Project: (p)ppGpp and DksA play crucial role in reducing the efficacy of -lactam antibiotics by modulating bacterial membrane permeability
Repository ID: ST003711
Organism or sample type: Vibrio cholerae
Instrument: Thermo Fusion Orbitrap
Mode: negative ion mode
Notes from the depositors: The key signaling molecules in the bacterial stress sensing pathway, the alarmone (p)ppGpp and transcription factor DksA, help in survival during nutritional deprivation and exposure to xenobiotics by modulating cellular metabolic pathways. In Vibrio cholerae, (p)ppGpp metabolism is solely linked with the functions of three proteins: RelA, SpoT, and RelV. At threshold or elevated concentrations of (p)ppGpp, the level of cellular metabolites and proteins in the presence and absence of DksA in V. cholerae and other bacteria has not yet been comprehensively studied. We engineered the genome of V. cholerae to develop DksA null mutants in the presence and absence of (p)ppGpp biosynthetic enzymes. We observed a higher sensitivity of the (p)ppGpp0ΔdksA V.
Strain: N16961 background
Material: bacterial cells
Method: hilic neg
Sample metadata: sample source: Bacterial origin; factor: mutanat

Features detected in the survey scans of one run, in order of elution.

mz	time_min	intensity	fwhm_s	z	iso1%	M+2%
284.0624	2.53	8.9e3	12	-	-	-
250.9487	2.53	8.5e3	7	-	-	-
487.6642	2.53	8.2e3	34	-	-	-
130.9961	2.53	7.4e3	35	-	-	-
717.4717	2.53	6.6e3	11	-	-	-
637.5269	2.53	6.5e3	30	-	-	-
639.5242	2.53	6.4e3	23	-	-	-
138.9705	2.53	6.0e3	7	-	-	-
240.0645	2.53	5.9e3	20	-	-	-
197.1547	2.53	5.4e3	14	-	-	-
302.8993	2.56	4.6e4	18	-	-	-
480.5622	2.56	4.5e4	41	-	-	-
266.9226	2.56	4.2e4	18	-	-	-
318.7202	2.56	4.0e4	43	-	-	-
305.0667	2.56	3.4e4	23	-	-	-
322.8676	2.56	3.3e4	16	-	-	-
227.0329	2.56	3.1e4	23	-	-	-
314.7259	2.56	3.1e4	43	-	-	-
153.8685	2.56	3.0e4	12	-	-	-
404.6324	2.56	2.7e4	41	-	-	-
268.9197	2.56	2.7e4	18	-	-	-
92.0252	2.56	2.6e4	20	-	-	-
466.5853	2.56	2.5e4	41	-	-	-
558.4894	2.56	2.4e4	57	-	-	-
136.0281	2.56	2.4e4	20	-	-	-
288.9224	2.56	2.3e4	18	-	-	-
244.7875	2.56	1.7e4	41	-	-	-
300.1931	2.56	1.6e4	12	-	-	-
229.0300	2.56	1.2e4	14	-	-	-
437.2409	2.56	1.2e4	9	-	-	-
246.9377	2.56	1.2e4	12	-	-	-
238.0722	2.56	8.7e3	11	-	-	-
152.8836	2.56	8.4e3	16	-	-	-
710.3494	2.56	7.5e3	37	-	-	-
491.6586	2.56	7.5e3	11	-	-	-
139.9754	2.56	6.7e3	12	-	-	-
114.9339	2.56	6.4e3	121	-	-	-
278.8617	2.56	6.3e3	18	-	-	-
170.8331	2.56	6.2e3	12	-	-	-
172.0978	2.56	6.1e3	20	-	-	-
331.1499	2.56	5.9e3	25	-	-	-
456.0988	2.56	5.9e3	7	-	-	-
156.0301	2.56	5.8e3	12	-	-	-
322.9887	2.56	5.2e3	12	-	-	-
163.0763	2.56	5.0e3	21	-	-	-
536.5239	2.56	4.9e3	16	-	-	-
218.9832	2.59	3.3e4	9	-	-	-
464.5880	2.59	2.3e4	41	-	-	-
392.6527	2.59	2.2e4	41	-	-	-
240.7933	2.59	2.2e4	41	-	-	-
538.5206	2.59	1.9e4	60	-	-	-
99.0450	2.59	1.6e4	11	-	-	-
232.9755	2.59	1.4e4	30	-	-	-
436.0015	2.59	1.3e4	23	-	-	-
181.0273	2.59	1.3e4	11	-	-	-
114.0195	2.59	1.2e4	50	-	-	-
201.0255	2.59	1.1e4	32	-	-	-
473.2184	2.59	1.1e4	12	-	-	-
281.0879	2.59	9.9e3	18	-	-	-
303.0636	2.59	9.5e3	20	-	-	-
83.0501	2.59	8.9e3	7	-	-	-
245.1508	2.59	7.9e3	12	-	-	-
123.9019	2.59	7.1e3	11	-	-	-
339.7990	2.59	5.7e3	14	-	-	-
309.1724	2.59	4.8e3	16	-	-	-
199.8050	2.62	4.0e4	43	-	-	-
254.9352	2.62	3.3e4	7	-	-	-
228.9425	2.62	2.7e4	5	-	-	-
468.5826	2.62	1.8e4	39	-	-	-
394.6500	2.62	1.3e4	41	-	-	-
127.0149	2.62	1.2e4	39	-	-	-
233.0083	2.62	1.1e4	12	-	-	-
192.9898	2.62	9.8e3	16	-	-	-
184.0615	2.62	8.6e3	12	-	-	-
745.5034	2.62	8.5e3	14	-	-	-
307.0614	2.62	8.2e3	16	-	-	-
522.5471	2.62	7.6e3	16	-	-	-
298.7520	2.62	7.3e3	37	-	-	-
600.4743	2.62	6.3e3	37	-	-	-
303.0835	2.65	2.1e4	18	-	-	-
147.0298	2.65	1.4e4	7	-	-	-
232.1191	2.65	1.3e4	12	-	-	-
179.0560	2.65	1.1e4	9	-	-	-
215.8863	2.65	9.8e3	7	-	-	-
201.8020	2.65	8.0e3	37	-	-	-
118.0409	2.65	5.7e3	25	-	-	-
164.9538	2.68	4.7e4	7	-	-	-
146.9829	2.68	4.3e4	9	-	-	-
243.9682	2.68	4.2e4	9	-	-	-
201.0381	2.68	3.9e4	5	-	-	-
172.9857	2.68	3.7e4	9	-	-	-
333.0942	2.68	3.4e4	7	-	-	-
356.1213	2.68	2.9e4	12	-	-	-
125.0009	2.68	2.7e4	7	-	-	-
171.0275	2.68	2.3e4	12	-	-	-
263.0190	2.68	2.2e4	9	-	-	-
234.9760	2.68	1.5e4	37	-	-	-
289.0680	2.68	1.5e4	16	-	-	-
155.0461	2.68	1.5e4	12	-	-	-
187.0419	2.68	1.4e4	9	-	-	-
